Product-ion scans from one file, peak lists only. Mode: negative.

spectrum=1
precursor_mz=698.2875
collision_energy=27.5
#Mass;abundance
61.9883;100
59.0139;5
$$$$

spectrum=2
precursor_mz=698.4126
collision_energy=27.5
#Mass;abundance
61.9883;100
$$$$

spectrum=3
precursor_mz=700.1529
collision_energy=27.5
#Mass;abundance
61.9883;100
59.0139;3
$$$$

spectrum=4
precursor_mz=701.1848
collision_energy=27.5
#Mass;abundance
701.1848;17
599.1537;11
350.0882;19
290.0674;10
248.0566;21
230.0460;16
206.0461;37
204.0668;14
202.0517;8
188.0355;46
186.0560;8
162.0562;100
160.0405;45
144.0457;10
$$$$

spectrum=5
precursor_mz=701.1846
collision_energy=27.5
#Mass;abundance
701.1840;15
599.1523;10
350.0881;19
290.0670;8
248.0564;20
230.0458;14
206.0460;32
204.0665;14
188.0353;42
186.0561;8
162.0560;100
161.0482;10
160.0403;40
144.0454;10
$$$$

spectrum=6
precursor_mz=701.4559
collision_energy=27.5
#Mass;abundance
361.2152;33
339.2330;51
323.2016;5
163.1128;100
147.0815;3
$$$$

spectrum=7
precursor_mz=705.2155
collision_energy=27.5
#Mass;abundance
368.0986;45
206.0459;65
188.0352;7
162.0560;100
160.0403;13
147.0326;4
$$$$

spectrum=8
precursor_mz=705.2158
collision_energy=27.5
#Mass;abundance
206.0461;61
188.0353;7
162.0562;100
160.0405;11
147.0328;9
144.0456;2
134.0611;3
120.0456;3
$$$$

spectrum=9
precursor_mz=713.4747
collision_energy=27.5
#Mass;abundance
713.4749;100
677.4951;3
$$$$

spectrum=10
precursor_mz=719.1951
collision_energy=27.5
#Mass;abundance
719.1915;5
659.1754;7
641.1603;6
410.1099;9
350.0880;7
308.0784;8
248.0568;16
230.0464;4
206.0462;69
188.0354;49
162.0562;100
160.0405;23
147.0329;5
144.0456;8
$$$$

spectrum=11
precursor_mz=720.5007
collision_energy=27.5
#Mass;abundance
720.5043;3
426.2086;6
412.2290;27
394.2188;3
116.9288;2
115.9208;9
100.9260;3
99.9259;100
$$$$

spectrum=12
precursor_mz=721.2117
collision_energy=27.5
#Mass;abundance
514.1565;6
222.0408;5
206.0460;14
190.0512;11
178.0510;8
172.0404;3
162.0561;27
161.0442;3
160.0404;100
146.0612;9
144.0458;3
135.0453;4
132.0456;5
117.0346;3
$$$$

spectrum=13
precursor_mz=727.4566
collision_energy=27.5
#Mass;abundance
433.2365;33
171.0065;3
152.9959;100
96.9696;6
78.9590;49
$$$$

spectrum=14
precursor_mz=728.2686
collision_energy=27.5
#Mass;abundance
162.0561;2
61.9883;100
$$$$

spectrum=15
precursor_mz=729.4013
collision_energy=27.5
#Mass;abundance
316.2010;3
315.1968;100
289.2175;7
271.2065;4
$$$$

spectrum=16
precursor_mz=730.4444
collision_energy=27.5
#Mass;abundance
730.4444;52
610.3902;5
584.4049;11
145.0295;100
119.0501;68
117.0346;21
$$$$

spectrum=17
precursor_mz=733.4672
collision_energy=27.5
#Mass;abundance
421.2368;25
311.1694;2
254.2209;3
253.2172;100
185.0228;2
110.9851;3
78.9591;4
$$$$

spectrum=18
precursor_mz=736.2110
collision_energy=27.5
#Mass;abundance
512.1416;29
350.0878;8
308.0775;8
248.0567;18
230.0464;9
206.0461;59
204.0663;5
188.0354;46
187.0272;5
162.0561;100
161.0470;5
160.0404;33
144.0454;11
132.0457;6
$$$$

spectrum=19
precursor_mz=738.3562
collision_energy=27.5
#Mass;abundance
61.9884;100
$$$$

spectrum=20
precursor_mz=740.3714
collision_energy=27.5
#Mass;abundance
399.1399;3
281.2398;2
280.2357;5
279.2326;5
71.0139;2
61.9884;100
59.0139;4
$$$$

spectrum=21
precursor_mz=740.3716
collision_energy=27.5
#Mass;abundance
399.1398;2
281.2389;2
280.2361;4
279.2328;3
61.9883;100
59.0138;2
$$$$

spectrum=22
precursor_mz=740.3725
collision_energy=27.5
#Mass;abundance
280.2364;3
279.2333;3
61.9884;100
59.0138;3
$$$$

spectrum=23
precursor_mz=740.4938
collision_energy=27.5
#Mass;abundance
740.4936;3
680.5062;4
679.5031;2
61.9884;100
$$$$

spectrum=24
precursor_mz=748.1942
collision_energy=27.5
#Mass;abundance
61.9883;100
$$$$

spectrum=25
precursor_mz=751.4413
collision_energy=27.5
#Mass;abundance
449.2679;24
282.2527;4
281.2488;100
185.0224;2
167.0115;2
110.9853;4
78.9590;4
$$$$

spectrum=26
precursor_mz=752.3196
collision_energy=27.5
#Mass;abundance
440.1911;4
439.1880;73
289.1197;39
274.0961;26
273.0883;7
248.1163;4
247.1089;10
204.0664;5
190.0511;5
149.0608;60
148.0531;6
135.0453;31
134.0374;100
133.0295;5
$$$$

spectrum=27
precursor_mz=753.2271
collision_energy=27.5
#Mass;abundance
116.9285;100
99.9258;12
$$$$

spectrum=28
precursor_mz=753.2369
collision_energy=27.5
#Mass;abundance
630.2029;12
487.1655;3
486.1622;81
468.1531;9
206.0460;43
188.0354;100
178.0509;8
162.0560;96
160.0404;60
144.0456;22
132.0456;14
122.0251;4
101.0244;2
59.0139;8
$$$$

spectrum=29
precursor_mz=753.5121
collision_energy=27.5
#Mass;abundance
677.4975;6
75.0088;100
72.9932;3
$$$$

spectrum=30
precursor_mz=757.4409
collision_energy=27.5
#Mass;abundance
698.4202;3
697.4219;100
427.2007;12
367.1811;12
349.1706;27
328.0844;9
285.0665;6
283.0870;3
269.0709;3
267.0923;3
257.0709;21
255.0917;5
241.0761;60
239.0597;3
$$$$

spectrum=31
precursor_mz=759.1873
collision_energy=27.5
#Mass;abundance
759.1852;7
390.0799;2
368.0989;38
228.0280;40
206.0460;67
200.0331;8
188.0350;7
182.0222;5
163.0594;2
162.0560;100
160.0403;21
147.0329;3
$$$$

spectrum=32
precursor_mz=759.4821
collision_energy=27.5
#Mass;abundance
448.2548;2
447.2520;38
280.2362;4
279.2328;100
185.0221;3
167.0116;6
116.9284;3
110.9852;8
78.9589;11
$$$$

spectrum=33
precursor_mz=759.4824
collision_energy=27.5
#Mass;abundance
447.2520;26
325.1843;5
311.1692;2
280.2365;4
279.2328;100
185.0216;3
183.0119;2
110.9852;4
78.9590;5
$$$$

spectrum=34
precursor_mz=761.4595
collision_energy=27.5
#Mass;abundance
82.9542;100
$$$$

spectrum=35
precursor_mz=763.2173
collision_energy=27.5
#Mass;abundance
728.2422;6
727.2407;89
181.0508;6
177.0563;2
167.0352;5
166.0273;11
163.0402;63
152.0116;7
151.0038;5
145.0297;81
121.0299;2
119.0503;100
117.0347;33
$$$$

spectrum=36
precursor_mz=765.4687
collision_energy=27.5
#Mass;abundance
765.4706;4
447.2521;41
280.2370;3
279.2331;100
185.0220;3
167.0114;6
110.9853;8
78.9590;10
$$$$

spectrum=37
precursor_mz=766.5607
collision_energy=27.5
#Mass;abundance
480.3099;40
272.2318;4
271.2280;100
255.2331;47
225.2229;7
224.0686;4
155.1435;5
99.0814;4
78.9589;8
$$$$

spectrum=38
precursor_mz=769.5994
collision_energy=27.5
#Mass;abundance
296.2312;3
295.2279;100
283.2560;3
282.2528;4
281.2493;7
277.2173;18
195.1390;17
183.1393;3
113.0970;2
$$$$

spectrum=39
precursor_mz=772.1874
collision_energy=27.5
#Mass;abundance
736.2448;9
512.1415;41
350.0880;9
308.0775;10
248.0566;27
230.0458;12
206.0459;63
204.0667;8
188.0353;56
162.0560;100
161.0479;7
160.0404;38
144.0455;11
61.9883;28
$$$$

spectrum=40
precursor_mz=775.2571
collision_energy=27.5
#Mass;abundance
775.2521;11
602.2151;5
440.1571;67
206.0462;23
190.0513;10
188.0355;100
178.0509;12
172.0404;4
162.0561;74
160.0404;56
146.0614;22
144.0455;26
132.0458;11
119.0506;8
$$$$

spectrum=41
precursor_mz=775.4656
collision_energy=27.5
#Mass;abundance
440.1571;4
206.0457;2
188.0352;9
162.0560;7
160.0403;4
144.0455;2
96.9692;16
96.9600;100
78.9590;12
$$$$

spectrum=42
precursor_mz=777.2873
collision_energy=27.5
#Mass;abundance
777.2877;29
439.1873;40
337.0929;33
289.1193;32
274.0958;29
273.0878;9
247.1087;8
193.0504;9
175.0397;44
160.0163;41
149.0606;53
135.0451;27
134.0372;100
132.0214;7
$$$$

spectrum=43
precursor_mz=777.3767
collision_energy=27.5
#Mass;abundance
448.1385;5
447.1349;100
431.1056;2
149.0009;18
78.9591;31
$$$$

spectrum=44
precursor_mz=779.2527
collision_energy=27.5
#Mass;abundance
779.2504;37
512.1810;6
248.0562;25
230.0457;6
206.0459;65
188.0353;53
186.0558;4
163.0592;3
162.0560;100
160.0403;21
148.0401;4
147.0323;3
144.0455;7
122.0247;4
$$$$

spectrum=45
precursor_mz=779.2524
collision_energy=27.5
#Mass;abundance
779.2520;36
512.1777;5
248.0565;22
230.0455;6
206.0460;65
188.0352;43
186.0562;5
162.0560;100
160.0403;21
148.0406;3
147.0326;5
144.0455;9
122.0246;7
59.0137;3
$$$$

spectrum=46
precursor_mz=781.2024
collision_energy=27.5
#Mass;abundance
439.0859;21
96.9696;100
78.9590;42
$$$$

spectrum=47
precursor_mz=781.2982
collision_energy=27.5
#Mass;abundance
781.2997;12
661.2433;5
409.1786;8
289.1202;6
274.0958;6
259.1086;6
163.0401;29
162.0561;6
149.0612;6
145.0295;14
135.0455;6
134.0373;10
119.0502;100
117.0347;8
$$$$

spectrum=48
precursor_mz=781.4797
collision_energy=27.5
#Mass;abundance
449.2677;29
282.2529;2
281.2486;100
185.0225;2
110.9853;3
78.9590;4
$$$$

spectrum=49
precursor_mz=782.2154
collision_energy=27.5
#Mass;abundance
782.2155;26
281.0670;2
206.0459;37
188.0351;8
162.0560;100
160.0403;13
147.0327;5
144.0457;2
137.0245;7
134.0615;2
119.0502;2
93.0345;4
$$$$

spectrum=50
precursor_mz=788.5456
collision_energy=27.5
#Mass;abundance
480.3101;36
294.2155;3
293.2125;100
256.2365;2
255.2332;54
249.2225;2
224.0693;4
195.1397;3
167.1076;2
152.9960;3
139.1128;2
113.0972;18
78.9590;11
57.0346;4
$$$$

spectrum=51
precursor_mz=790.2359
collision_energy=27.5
#Mass;abundance
119.0502;2
61.9884;100
$$$$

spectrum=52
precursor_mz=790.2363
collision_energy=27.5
#Mass;abundance
727.2413;3
163.0403;6
145.0298;3
119.0502;8
61.9883;100
$$$$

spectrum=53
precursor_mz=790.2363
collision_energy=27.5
#Mass;abundance
727.2397;4
163.0402;2
145.0296;2
119.0501;3
61.9883;100
$$$$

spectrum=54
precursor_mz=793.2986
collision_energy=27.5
#Mass;abundance
793.3002;6
629.2516;68
479.1829;35
339.1242;7
324.1006;21
309.0773;17
294.0540;12
274.0962;9
266.0588;7
163.0402;42
149.0608;24
135.0453;13
134.0374;53
119.0502;100
$$$$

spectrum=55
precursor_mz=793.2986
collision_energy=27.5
#Mass;abundance
630.2569;5
629.2515;69
614.2266;5
599.2048;10
479.1829;47
464.1570;5
449.1351;13
421.1406;4
309.0769;8
163.0401;47
149.0608;46
135.0454;19
134.0374;100
119.0502;96
$$$$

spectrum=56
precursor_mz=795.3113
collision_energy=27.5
#Mass;abundance
116.9285;100
99.9258;6
$$$$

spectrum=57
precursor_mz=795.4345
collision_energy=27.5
#Mass;abundance
117.9287;2
117.0193;6
116.9285;100
99.9258;7
73.0295;3
$$$$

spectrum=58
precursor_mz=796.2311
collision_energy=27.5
#Mass;abundance
796.2305;16
206.0459;53
188.0353;7
162.0560;100
161.0246;3
160.0404;13
147.0326;6
144.0455;2
134.0614;2
120.0456;3
$$$$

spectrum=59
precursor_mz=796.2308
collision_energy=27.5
#Mass;abundance
796.2309;14
206.0460;50
188.0354;7
163.0599;2
162.0561;100
160.0404;12
147.0326;5
$$$$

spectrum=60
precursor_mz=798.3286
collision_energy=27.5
#Mass;abundance
361.0966;79
281.1396;3
237.1494;4
139.0765;3
119.0502;2
96.9600;100
$$$$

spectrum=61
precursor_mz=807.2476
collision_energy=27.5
#Mass;abundance
807.2484;6
616.1896;4
473.1519;7
472.1464;82
206.0461;32
190.0515;6
188.0353;100
178.0509;10
162.0561;85
160.0403;58
146.0610;10
144.0456;23
132.0456;12
59.0138;5
$$$$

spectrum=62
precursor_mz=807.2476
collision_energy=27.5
#Mass;abundance
807.2485;8
473.1487;5
472.1466;76
206.0460;34
190.0510;5
188.0354;100
178.0509;9
162.0561;88
162.0198;4
160.0404;52
146.0612;11
144.0455;23
132.0453;12
59.0137;4
$$$$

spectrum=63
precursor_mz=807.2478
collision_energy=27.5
#Mass;abundance
807.2452;13
472.1464;70
206.0460;33
190.0506;6
188.0354;100
178.0510;12
162.0561;85
162.0195;7
160.0405;53
146.0616;11
144.0456;20
132.0456;11
71.0139;3
59.0138;3
$$$$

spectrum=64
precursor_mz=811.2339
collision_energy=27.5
#Mass;abundance
775.2590;19
584.1968;4
440.1569;61
206.0462;22
190.0510;6
188.0353;100
178.0506;9
175.0401;6
162.0560;64
161.0244;4
160.0404;47
146.0611;14
144.0454;20
132.0453;10
$$$$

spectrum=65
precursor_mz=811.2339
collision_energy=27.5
#Mass;abundance
775.2590;19
584.1968;4
440.1569;61
206.0462;22
190.0510;6
188.0353;100
178.0506;9
175.0401;6
162.0560;64
161.0244;4
160.0404;47
146.0611;14
144.0454;20
132.0453;10
$$$$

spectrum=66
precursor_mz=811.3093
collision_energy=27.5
#Mass;abundance
811.3096;23
661.2430;5
439.1881;9
289.1197;12
274.0963;11
273.0887;3
247.1093;3
163.0401;40
149.0608;17
145.0296;11
135.0454;9
134.0374;33
119.0502;100
117.0346;6
$$$$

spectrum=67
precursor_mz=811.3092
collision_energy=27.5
#Mass;abundance
811.3151;22
439.1886;8
305.1292;12
289.1197;9
274.0953;5
175.0399;3
163.0402;40
162.0565;4
149.0608;16
145.0294;14
135.0451;9
134.0373;29
119.0502;100
117.0347;5
$$$$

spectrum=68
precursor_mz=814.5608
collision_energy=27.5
#Mass;abundance
506.3253;29
294.2155;4
293.2125;100
282.2513;4
281.2486;40
224.0693;3
185.1181;10
125.0967;5
78.9590;8
$$$$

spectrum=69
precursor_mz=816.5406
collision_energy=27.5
#Mass;abundance
449.2677;28
282.2521;3
281.2486;100
185.0220;2
110.9852;4
78.9590;5
74.0247;2
$$$$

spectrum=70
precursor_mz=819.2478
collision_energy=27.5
#Mass;abundance
819.2471;30
484.1459;3
248.0558;20
230.0458;5
206.0459;71
190.0510;8
188.0354;42
162.0559;100
160.0402;21
148.0409;3
146.0611;12
145.0293;3
144.0458;7
59.0138;8
$$$$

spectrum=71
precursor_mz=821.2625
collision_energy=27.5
#Mass;abundance
821.2612;12
486.1621;75
248.0564;5
206.0458;46
190.0508;6
188.0353;100
178.0504;11
162.0560;94
160.0403;51
146.0611;13
144.0455;22
132.0456;12
71.0137;4
59.0139;7
$$$$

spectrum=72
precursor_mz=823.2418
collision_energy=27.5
#Mass;abundance
823.2419;22
472.1465;46
350.0880;4
248.0562;6
206.0460;38
188.0353;100
178.0509;11
162.0560;94
160.0403;56
147.0326;4
144.0454;15
132.0454;11
71.0139;3
59.0138;3
$$$$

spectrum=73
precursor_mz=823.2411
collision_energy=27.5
#Mass;abundance
823.2424;21
472.1465;45
350.0890;4
248.0561;6
230.0462;4
206.0460;37
188.0352;99
178.0509;10
162.0560;100
160.0403;63
147.0323;4
144.0455;18
132.0453;11
59.0138;4
$$$$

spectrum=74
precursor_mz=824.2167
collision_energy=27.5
#Mass;abundance
824.2175;9
557.1421;13
350.0894;4
290.0664;3
248.0565;6
230.0462;3
206.0460;43
204.0665;4
188.0353;24
162.0561;100
160.0404;22
147.0328;7
144.0453;5
132.0455;3
$$$$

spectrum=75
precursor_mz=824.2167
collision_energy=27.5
#Mass;abundance
824.2175;9
557.1421;13
350.0894;4
290.0664;3
248.0565;6
230.0462;3
206.0460;43
204.0665;4
188.0353;24
162.0561;100
160.0404;22
147.0328;7
144.0453;5
132.0455;3
$$$$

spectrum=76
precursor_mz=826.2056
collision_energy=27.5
#Mass;abundance
763.2088;26
193.0505;8
179.0350;2
175.0399;9
162.0560;4
161.0245;100
160.0164;6
146.0615;2
135.0451;3
134.0374;8
133.0295;41
132.0213;3
61.9884;7
59.0137;2
$$$$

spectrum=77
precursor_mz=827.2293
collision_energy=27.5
#Mass;abundance
791.2510;30
440.1566;25
350.0890;10
248.0575;9
230.0457;7
206.0461;28
204.0671;7
188.0353;100
178.0507;8
162.0560;86
161.0477;5
160.0403;52
144.0455;18
132.0457;10
$$$$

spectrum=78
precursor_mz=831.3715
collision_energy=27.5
#Mass;abundance
629.2543;11
439.1879;70
289.1196;37
274.0962;25
273.0877;8
247.1088;9
175.0404;7
163.0399;8
149.0608;70
145.0295;38
135.0455;31
134.0374;100
119.0501;19
117.0347;18
$$$$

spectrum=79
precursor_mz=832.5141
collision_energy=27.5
#Mass;abundance
832.5189;3
502.2946;40
316.2004;4
315.2525;30
315.1970;100
297.2418;3
289.2172;8
277.2171;30
271.2067;4
224.0696;3
152.9955;3
78.9590;10
60.9930;2
$$$$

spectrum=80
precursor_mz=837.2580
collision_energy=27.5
#Mass;abundance
837.2578;21
502.1573;8
486.1621;37
248.0569;8
230.0459;4
206.0460;46
204.0667;4
188.0353;94
178.0509;9
162.0561;100
160.0404;53
147.0329;4
144.0455;16
132.0454;11
$$$$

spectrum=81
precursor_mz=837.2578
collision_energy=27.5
#Mass;abundance
837.2576;22
486.1615;35
248.0567;9
230.0457;4
206.0460;39
204.0667;4
202.0515;4
188.0353;92
178.0510;8
162.0560;100
161.0480;4
160.0404;51
144.0455;16
132.0455;11
$$$$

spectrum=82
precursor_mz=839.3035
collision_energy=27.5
#Mass;abundance
645.2466;74
495.1782;19
289.1199;8
274.0966;8
193.0508;28
178.0273;7
175.0404;8
160.0166;9
153.0561;7
149.0608;29
138.0323;7
135.0448;10
134.0374;100
119.0502;7
$$$$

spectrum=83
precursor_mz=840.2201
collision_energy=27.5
#Mass;abundance
777.2228;4
193.0508;2
175.0397;12
160.0166;11
134.0372;2
132.0215;2
61.9884;100
$$$$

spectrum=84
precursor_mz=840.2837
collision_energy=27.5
#Mass;abundance
777.2876;41
439.1878;16
337.0935;14
289.1202;20
274.0959;11
273.0883;4
193.0509;6
175.0400;23
162.0558;5
160.0166;14
149.0608;26
135.0454;11
134.0373;41
61.9884;100
$$$$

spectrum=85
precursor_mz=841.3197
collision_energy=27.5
#Mass;abundance
841.3209;17
691.2532;5
439.1882;12
289.1195;12
274.0962;11
193.0507;40
178.0272;27
175.0401;8
160.0167;9
149.0608;33
137.0244;8
135.0454;11
134.0373;100
133.0294;4
$$$$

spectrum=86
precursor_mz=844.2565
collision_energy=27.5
#Mass;abundance
844.2590;8
687.2048;33
530.1508;33
512.1408;8
248.0565;10
206.0458;48
188.0352;66
162.0560;100
161.0244;7
160.0404;41
144.0457;13
132.0456;9
125.0245;7
119.0501;8
$$$$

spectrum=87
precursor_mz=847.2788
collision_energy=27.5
#Mass;abundance
847.2785;35
248.0564;20
230.0461;5
206.0460;66
190.0509;14
188.0353;44
186.0558;4
175.0403;4
172.0405;5
162.0561;100
160.0403;23
148.0403;4
146.0613;20
144.0457;13
$$$$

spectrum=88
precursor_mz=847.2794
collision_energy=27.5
#Mass;abundance
847.2780;31
248.0565;20
230.0462;5
206.0461;60
190.0513;9
188.0354;42
186.0568;4
162.0562;100
160.0405;23
160.0177;4
148.0403;4
147.0325;4
146.0613;12
144.0455;11
$$$$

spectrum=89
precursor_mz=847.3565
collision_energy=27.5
#Mass;abundance
847.3565;52
727.2999;25
697.2902;15
577.2316;13
437.1724;22
422.1490;22
282.0894;11
281.0819;22
267.0663;12
266.0586;10
149.0608;26
135.0455;15
134.0374;64
119.0502;100
$$$$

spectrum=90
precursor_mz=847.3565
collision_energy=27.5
#Mass;abundance
847.3569;75
587.2405;20
583.2097;27
557.2304;34
437.1719;18
407.1255;17
297.1134;62
282.0900;74
267.0665;100
259.1090;24
149.0608;20
135.0453;17
134.0373;46
119.0502;96
$$$$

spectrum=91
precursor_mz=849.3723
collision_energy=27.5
#Mass;abundance
439.1880;73
409.1775;13
289.1197;40
274.0963;29
273.0885;7
259.1089;6
248.1166;4
247.1090;10
204.0667;4
149.0608;64
135.0453;30
134.0374;100
133.0295;4
119.0502;19
$$$$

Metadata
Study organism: Zea mays
Acquired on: Q Exactive
Study: Reference metabolome of Zea mays, several tissues, redundant spectra removed
